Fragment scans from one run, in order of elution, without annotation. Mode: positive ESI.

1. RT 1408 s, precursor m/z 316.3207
strong (>30%): 316.3208 106.0867
medium (5-30%): 88.0763 57.0708 71.0863 70.0659 85.1018
weak (<5%): 298.3102 107.0908 69.0708 81.0705 95.0860 299.3123 102.0919

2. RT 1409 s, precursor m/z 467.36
strong (>30%): 227.2004
medium (5-30%): 133.0860 228.2040 448.3620
weak (<5%): 113.0600 404.3363 199.1693 105.0338 210.2216 177.1120 228.2313 103.0756 447.3509 117.0913

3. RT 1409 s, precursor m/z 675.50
strong (>30%): 227.2005 228.2039
medium (5-30%): 229.2065
weak (<5%): 199.1690 173.0599 147.1019

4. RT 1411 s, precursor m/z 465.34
strong (>30%): 227.2005
medium (5-30%): 228.2040 133.0861 446.3476
weak (<5%): 252.2321 360.0287 448.3617 361.0263 113.0600 404.3364 447.3501 117.0913 105.0340 210.2217

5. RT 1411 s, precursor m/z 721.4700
strong (>30%): 721.4712
medium (5-30%): 173.0599 227.2006 228.2040 175.0756 229.2067
weak (<5%): 437.1923 169.1012 213.0912 167.0704 177.1124 195.0808 285.1115 149.0599

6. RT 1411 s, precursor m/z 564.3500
strong (>30%): 125.0001 169.0261 133.0860
medium (5-30%): 213.0523 257.0783 547.3244 177.1122 150.1125 301.1043 173.0595 407.1673 231.0627 275.0891 175.0757

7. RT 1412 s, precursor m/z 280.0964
strong (>30%): 179.0001 149.0233 118.9429 160.9895 136.9532
medium (5-30%): 57.0707 150.0266 90.9482 180.0025
weak (<5%): 230.8681 177.0048 161.9920 113.0600 72.9378

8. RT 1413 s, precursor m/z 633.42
strong (>30%): 633.4183
medium (5-30%): 228.2039 133.0860 227.2005 173.0598 169.0261 229.2064 199.1691 175.0756
weak (<5%): 200.1728 244.2635 177.1125 169.1010 149.0233

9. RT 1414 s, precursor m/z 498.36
strong (>30%): 199.1693
medium (5-30%): 113.0601 200.1726 133.0860 227.2004
weak (<5%): 105.0339 197.1540 173.0712 115.0871 149.0235 173.0593 177.1124 270.1236 495.8317

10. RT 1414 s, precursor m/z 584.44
strong (>30%): 227.2005 199.1693
medium (5-30%): 228.2039 133.0860 197.1536
weak (<5%): 173.0596 582.4575 564.4493 175.0755 177.1123 147.1016 307.2627 197.1173 241.1436

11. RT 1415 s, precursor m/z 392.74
strong (>30%): 149.0233
medium (5-30%): 227.2004 150.0266 167.0338
weak (<5%): 89.0603 125.0000 151.0284

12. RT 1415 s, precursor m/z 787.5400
strong (>30%): 227.2005
medium (5-30%): 173.0598 228.2038 175.0755 169.1011 167.0703 239.1278 195.0805 285.1114 177.1123 219.1010 241.1436 213.0912 179.1066

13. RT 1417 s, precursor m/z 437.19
strong (>30%): 227.2004
medium (5-30%): 437.1897 228.2037 199.1692
weak (<5%): 357.2605 133.0860 125.0000 113.0600 173.0591 239.1431 149.0233 169.0258 107.0302 129.0428

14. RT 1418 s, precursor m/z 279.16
strong (>30%): 179.0000 149.0233 160.9894
medium (5-30%): 118.9428 136.9532 150.0266 180.0024
weak (<5%): 177.0048 230.8682 197.0106 90.9482 135.0805 161.9920 158.9942

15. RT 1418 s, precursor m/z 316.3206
strong (>30%): 316.3208 106.0867
medium (5-30%): 88.0763 57.0707 71.0863 70.0659
weak (<5%): 85.1018 298.3098 107.0905 81.0706 69.0706 100.0761 95.0859 83.0862

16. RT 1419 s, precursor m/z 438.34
strong (>30%): 227.2004 133.0860
medium (5-30%): 228.2038 177.1121
weak (<5%): 199.1692 357.2604 149.0233 239.1446 173.0595 124.9999 113.0601 117.0912 141.1638 185.1897

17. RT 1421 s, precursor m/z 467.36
strong (>30%): 227.2005
medium (5-30%): 133.0860 228.2039
weak (<5%): 185.1537 113.0601 199.1695 105.0340 177.1121 103.0759 117.0913 213.1851 448.3622 184.0732 124.9998

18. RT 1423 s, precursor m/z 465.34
strong (>30%): 227.2005
medium (5-30%): 228.2039 133.0860
weak (<5%): 361.0271 360.0287 113.0600 446.3472 105.0339 117.0914 185.1539 448.3629 177.1122 359.0289 125.0000

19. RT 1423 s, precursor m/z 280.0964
strong (>30%): 179.0001 149.0233 118.9428 160.9895 136.9532
medium (5-30%): 57.0707 150.0266 90.9482 180.0025
weak (<5%): 135.0805 230.8681 177.0048 72.9378 197.0106

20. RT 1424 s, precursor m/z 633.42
strong (>30%): 633.4182
medium (5-30%): 228.2039 227.2005 229.2066 133.0860 173.0596 199.1692
weak (<5%): 169.0260 200.1725 230.2094 244.2632 175.0754 177.1123 307.2618

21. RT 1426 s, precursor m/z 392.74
strong (>30%): 149.0233
medium (5-30%): 227.2004 150.0266 167.0339
weak (<5%): 89.0603 199.1695 151.0283 133.0861 125.0002

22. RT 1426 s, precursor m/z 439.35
strong (>30%): 227.2005 133.0860
medium (5-30%): 228.2038 437.1902 177.1123 149.0234
weak (<5%): 199.1691 239.1440 173.0595 113.0601 357.2605 125.0001 141.1637 185.1896

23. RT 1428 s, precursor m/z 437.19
strong (>30%): 227.2005
medium (5-30%): 437.1902 228.2038 199.1693 357.2607
weak (<5%): 125.0001 133.0861 113.0601 173.0594 239.1434 169.0262 107.0302 149.0232 129.0432

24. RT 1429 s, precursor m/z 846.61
strong (>30%): 227.2004 846.6148
medium (5-30%): 828.6039 696.5255 652.4991 608.4732 740.5517 564.4470 175.0756 829.6080 520.4198 697.5277 784.5776 609.4771

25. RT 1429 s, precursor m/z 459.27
strong (>30%): 125.0000 169.0261 133.0860
medium (5-30%): 98.9847 213.0522 319.1149 119.0858 177.1121 257.0787
weak (<5%): 227.2006 187.0366 113.0600 275.0893 117.0913

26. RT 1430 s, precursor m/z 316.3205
strong (>30%): 316.3206 106.0867
medium (5-30%): 88.0763 57.0707 71.0863
weak (<5%): 85.1018 298.3104 70.0659 69.0706 83.0861 107.0910 100.0760 97.1018 95.0859

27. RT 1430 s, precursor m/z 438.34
strong (>30%): 227.2004 133.0860
medium (5-30%): 228.2038 177.1122 199.1690
weak (<5%): 357.2603 125.0000 149.0234 113.0601 239.1445 185.1531 173.0593 141.1637 283.1764

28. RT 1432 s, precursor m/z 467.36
strong (>30%): 227.2005
medium (5-30%): 133.0861 228.2039 344.3159 414.3559 388.3436 458.3835 432.3702
weak (<5%): 370.3298 113.0601 426.2660 177.1121 199.1684 103.0760

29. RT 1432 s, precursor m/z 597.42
strong (>30%): 227.2005
medium (5-30%): 228.2039 133.0860 173.0596
weak (<5%): 307.2629 177.1125 175.0756 169.1011 241.1802 360.3112 580.4420 175.1335 448.3651 167.0704

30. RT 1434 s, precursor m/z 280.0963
strong (>30%): 179.0001 149.0233 118.9429 160.9895 136.9532
medium (5-30%): 57.0707 90.9483 180.0025 150.0267
weak (<5%): 135.0806 177.0050 107.0859 72.9378 230.8683

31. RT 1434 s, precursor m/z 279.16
strong (>30%): 179.0002 149.0234 160.9895
medium (5-30%): 118.9429 136.9533 180.0026 150.0267 221.1172
weak (<5%): 177.0051 230.8682 135.0806 197.0107 90.9482 161.9920

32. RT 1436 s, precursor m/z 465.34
strong (>30%): 227.2004
medium (5-30%): 133.0860 228.2039
weak (<5%): 360.0277 361.0239 113.0600 388.3426 105.0341 432.3705 117.0913 359.0276 414.3560 177.1121 458.3853

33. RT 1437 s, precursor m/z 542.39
strong (>30%): 199.1694
medium (5-30%): 113.0601 200.1726 133.0861 227.2005 437.1935
weak (<5%): 130.1593 173.0596 177.1124 197.1539 228.2041 307.2632 149.0234 438.1974

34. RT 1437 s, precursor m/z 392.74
strong (>30%): 149.0234
medium (5-30%): 227.2005 150.0267 167.0339
weak (<5%): 89.0603 125.0000 87.0447 169.0263 199.1690 133.0860

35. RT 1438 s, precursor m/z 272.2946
strong (>30%): 272.2945 57.0708 71.0863 62.0608 85.1018 90.0556
medium (5-30%): 69.0707 95.0861 83.0862 244.2636 58.0660 81.0705 109.1016 103.0758

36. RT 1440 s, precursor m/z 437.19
strong (>30%): 227.2006 437.1915
medium (5-30%): 228.2039 173.0594 199.1693
weak (<5%): 357.2610 125.0001 239.1433 133.0861 113.0601 293.1172 211.1482 107.0302 247.1121

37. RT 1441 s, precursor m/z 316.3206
strong (>30%): 316.3208 106.0867
medium (5-30%): 88.0763 57.0707 71.0863
weak (<5%): 85.1018 70.0659 298.3102 107.0907 100.0761 102.0918 69.0707 81.0704 95.0862

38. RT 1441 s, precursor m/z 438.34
strong (>30%): 227.2006 133.0861
medium (5-30%): 228.2040 199.1696 177.1122 173.0598 357.2608 113.0601
weak (<5%): 149.0235 239.1446 125.0001 141.1638 211.1475 117.0909

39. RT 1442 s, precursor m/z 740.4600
strong (>30%): 169.0262 173.0598 175.0756
medium (5-30%): 177.1123 213.0524 257.0785 167.0704 169.1011 239.1277 285.1112 195.0807 241.1436 301.1024 197.0963

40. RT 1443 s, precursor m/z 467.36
strong (>30%): 227.2004
medium (5-30%): 133.0860 228.2041 432.3705 388.3435 458.3828
weak (<5%): 344.3159 414.3577 177.1128 113.0600 184.0730 370.3314 117.0913 103.0759

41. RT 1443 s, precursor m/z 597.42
strong (>30%): 227.2005
medium (5-30%): 228.2039 133.0860
weak (<5%): 241.1797 173.0599 307.2627 177.1125 175.0756 149.0236 175.1330 229.2062 169.1014 580.4443 437.1939

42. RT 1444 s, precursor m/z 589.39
strong (>30%): 589.3922
medium (5-30%): 125.0000 133.0860 228.2040 227.2004 169.0260 199.1693 229.2064 200.1729 173.0597 437.1921
weak (<5%): 307.2633 177.1125 230.2094

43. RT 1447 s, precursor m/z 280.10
strong (>30%): 179.0001 149.0233 160.9895
medium (5-30%): 118.9428 136.9532 180.0025 150.0267
weak (<5%): 135.0805 177.0050 90.9482 197.0107 161.9919 230.8680 158.9943

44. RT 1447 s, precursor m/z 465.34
strong (>30%): 227.2005
medium (5-30%): 228.2039 133.0861
weak (<5%): 113.0601 105.0339 361.0258 360.0288 177.1122 117.0915 432.3719 344.3158 121.0649 125.0000 463.3025

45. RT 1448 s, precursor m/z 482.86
strong (>30%): 227.2005
medium (5-30%): 133.0860 228.2038 199.1692 401.2875 177.1121
weak (<5%): 117.0913 481.2545 113.0600 425.1376 184.0734 323.0865 402.2928 229.2051

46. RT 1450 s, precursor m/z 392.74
strong (>30%): 149.0233
medium (5-30%): 227.2004 150.0266 167.0339
weak (<5%): 89.0603 125.0001 199.1694 133.0862 169.0260 87.0447

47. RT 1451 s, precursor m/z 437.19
strong (>30%): 227.2006 437.1914
medium (5-30%): 228.2040 357.2610 199.1694
weak (<5%): 125.0002 133.0861 113.0601 169.0263 107.0303 129.0431 149.0234 173.0583 119.0857

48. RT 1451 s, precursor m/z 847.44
strong (>30%): 652.4996 227.2005 608.4736 696.5256 653.5026 609.4766 564.4475 697.5294
medium (5-30%): 458.3839 740.5521 470.2961 414.3575 502.4095 426.2697

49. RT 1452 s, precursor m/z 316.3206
strong (>30%): 316.3207 106.0867
medium (5-30%): 88.0763 57.0707 71.0863 85.1018
weak (<5%): 70.0659 298.3102 107.0904 100.0761 95.0861 102.0918 296.2941 299.3137

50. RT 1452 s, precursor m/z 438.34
strong (>30%): 227.2005 133.0861
medium (5-30%): 228.2039 177.1123 357.2611
weak (<5%): 199.1692 125.0000 113.0601 149.0234 169.0260 117.0912 107.0301 283.1751 185.1900

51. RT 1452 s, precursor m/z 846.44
strong (>30%): 652.4995 608.4732 696.5256 227.2006 653.5031 564.4478 697.5297
medium (5-30%): 609.4757 458.3839 740.5518 414.3570 470.2965 502.4097 514.3219

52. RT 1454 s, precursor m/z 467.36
strong (>30%): 227.2006
medium (5-30%): 133.0861 228.2042
weak (<5%): 177.1125 344.3167 184.0735 199.1694 125.0003 388.3426 105.0343 229.2065 432.3699 113.0600 458.3841

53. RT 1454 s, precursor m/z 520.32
strong (>30%): 125.0001 169.0261 133.0861
medium (5-30%): 299.0616 503.2978 213.0523 177.1122 257.0783 363.1414 167.0557 300.0621 231.0628 344.9760 113.0601

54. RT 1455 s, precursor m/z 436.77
strong (>30%): 227.2005
medium (5-30%): 119.0858 199.1693 357.2607
weak (<5%): 120.0892 228.2038 125.0001 133.0860 129.0431 135.0805 113.0600 107.0302 169.0260 136.0838

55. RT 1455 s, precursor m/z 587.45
strong (>30%): 227.2005 228.2039
medium (5-30%): 229.2066 199.1693
weak (<5%): 147.1015 133.0864 437.1935 200.1724

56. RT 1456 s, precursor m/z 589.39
strong (>30%): 589.3921
medium (5-30%): 228.2039 227.2005 125.0000 229.2066 133.0860 169.0260
weak (<5%): 199.1693 200.1726 230.2090 437.1932 173.0594 177.1121 307.2628

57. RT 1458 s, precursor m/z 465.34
strong (>30%): 227.2005
medium (5-30%): 228.2039 133.0860
weak (<5%): 177.1120 361.0253 360.0291 113.0599 117.0912 125.0003 344.3163 105.0339 432.3712 388.3421 463.3010

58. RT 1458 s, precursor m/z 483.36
strong (>30%): 227.2005
medium (5-30%): 133.0860 228.2038 117.0913 199.1694 177.1120
weak (<5%): 401.2868 113.0600 425.1390 115.0757 184.0732 481.2529 134.0888 175.1332

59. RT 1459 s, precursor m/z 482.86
strong (>30%): 227.2005
medium (5-30%): 133.0860 228.2039 117.0913 199.1693 177.1121
weak (<5%): 401.2875 481.2536 113.0599 115.0758 184.0733 425.1376 175.1332 157.1223

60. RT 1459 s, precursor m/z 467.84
strong (>30%): 227.2005 133.0860
medium (5-30%): 228.2039 344.3166 388.3424 199.1693 376.3050
weak (<5%): 432.3705 458.3841 282.2795 177.1124 184.0731 113.0599 105.0338

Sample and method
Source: Theonella swinhoei
Acquired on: Q Exactive
Preparation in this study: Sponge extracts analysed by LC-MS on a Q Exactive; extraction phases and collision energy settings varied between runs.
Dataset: Theonella swinhoei (white chemotype)
